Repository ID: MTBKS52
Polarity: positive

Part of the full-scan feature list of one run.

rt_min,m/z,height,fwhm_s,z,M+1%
9.78,102.015,1.0e1,3,-,-
9.79,137.979,5.1e0,7,-,-
9.80,115.965,2.2e1,11,-,-
9.80,113.015,1.1e1,4,-,-
9.81,109.024,6.1e0,4,-,-
9.81,335.254,3.0e0,2,-,-
9.82,113.020,1.1e1,6,-,-
9.82,144.979,4.1e0,5,-,-
9.83,140.992,1.1e1,4,-,-
9.83,102.012,7.1e0,11,-,-
9.83,147.970,5.7e0,6,-,-
9.83,142.965,5.1e0,5,-,-
9.83,242.897,4.1e0,7,-,-
9.84,102.095,6.1e0,4,-,-
9.84,176.975,6.1e0,4,-,-
9.85,130.010,1.2e1,3,-,-
9.86,112.518,1.3e1,6,-,-
9.86,125.097,2.0e0,5,-,-
9.88,180.991,3.0e0,4,-,-
9.90,102.087,3.0e0,6,-,-
9.91,111.984,2.0e1,4,-,-
9.91,113.016,1.0e1,5,-,-
9.91,156.966,6.9e0,3,-,-
9.91,185.980,6.1e0,5,-,-
9.91,117.933,4.1e0,5,-,-
9.91,1115.309,2.0e0,4,-,-
9.93,183.086,9.1e0,4,-,-
9.94,140.997,1.7e1,8,-,-
9.94,158.001,1.3e1,9,-,-
9.94,111.520,2.0e1,12,-,-
9.94,256.928,4.7e0,6,-,-
9.95,110.020,3.2e1,23,-,-
9.95,415.223,1.9e1,3,-,-
9.96,115.964,1.3e1,3,-,-
9.96,303.888,1.0e1,7,-,-
9.97,153.985,7.5e0,8,-,-
9.97,142.991,6.1e0,5,-,-
9.97,102.091,6.1e0,4,-,-
9.97,147.962,5.1e0,4,-,-
9.97,148.973,2.0e0,4,-,-
9.99,112.962,1.7e1,7,-,-
10.00,101.043,3.0e0,4,-,-
10.00,115.968,1.8e1,4,-,-
10.00,262.862,3.0e0,4,-,-
10.01,446.247,1.0e1,4,-,-
10.01,109.521,2.0e0,5,-,-
10.02,184.991,1.8e1,5,-,-
10.02,167.987,2.0e0,5,-,-
10.03,112.519,1.3e1,2,-,-
10.03,144.991,5.1e0,4,-,-
10.03,236.952,4.8e0,3,-,-
10.04,346.301,1.6e1,3,-,-
10.04,113.011,1.0e1,6,-,-
10.06,241.889,1.7e1,7,-,-
10.06,163.991,4.1e0,6,-,-
10.07,154.996,2.0e1,4,-,-
10.07,158.007,1.3e1,2,-,-
10.07,101.073,7.1e0,3,-,-
10.07,146.986,6.1e0,3,-,-
10.08,111.120,8.7e0,4,-,-
10.08,260.879,6.1e0,7,-,-
10.10,137.987,6.1e0,3,-,-
10.10,165.989,5.1e0,4,-,-
10.10,296.230,2.0e0,4,-,-
10.10,153.994,5.1e0,3,-,-
10.11,111.522,2.2e1,24,-,-
10.11,242.886,5.1e0,4,-,-
10.13,185.996,5.1e0,4,-,-
10.13,358.828,3.0e0,5,-,-
10.13,114.081,3.0e0,7,-,-
10.13,275.886,2.0e0,4,-,-
10.15,110.520,7.1e0,3,-,-
10.15,117.933,6.1e0,4,-,-
10.16,110.020,3.1e1,17,-,-
10.16,159.962,8.1e0,5,-,-
10.16,708.418,3.0e0,5,-,-
10.16,186.958,3.6e1,4,-,-
10.18,460.274,1.2e1,5,-,-
10.18,756.450,3.0e0,3,-,-
10.18,245.881,3.0e0,4,-,-
10.18,539.296,3.0e0,5,-,-
10.19,367.654,2.5e1,9,-,-
10.19,101.509,5.8e0,5,-,-
10.20,335.259,2.6e1,5,-,-
10.20,366.151,2.5e1,15,-,-
10.20,254.931,5.1e0,4,-,-
10.21,112.959,1.1e1,5,-,-
10.21,705.338,1.4e1,4,-,-
10.21,101.011,6.1e0,14,-,-
10.21,125.959,4.0e0,10,-,-
10.22,571.258,1.0e1,6,-,-
10.22,461.277,7.1e0,5,-,-
10.22,102.096,7.1e0,8,-,-
10.22,101.075,6.1e0,4,-,-
10.23,135.117,1.1e1,11,-,-
10.23,678.378,7.1e0,5,-,-
10.23,229.149,4.1e0,3,-,-
10.23,102.513,4.1e0,5,-,-
10.24,100.510,3.3e1,32,-,-
10.24,191.190,7.1e0,4,-,-
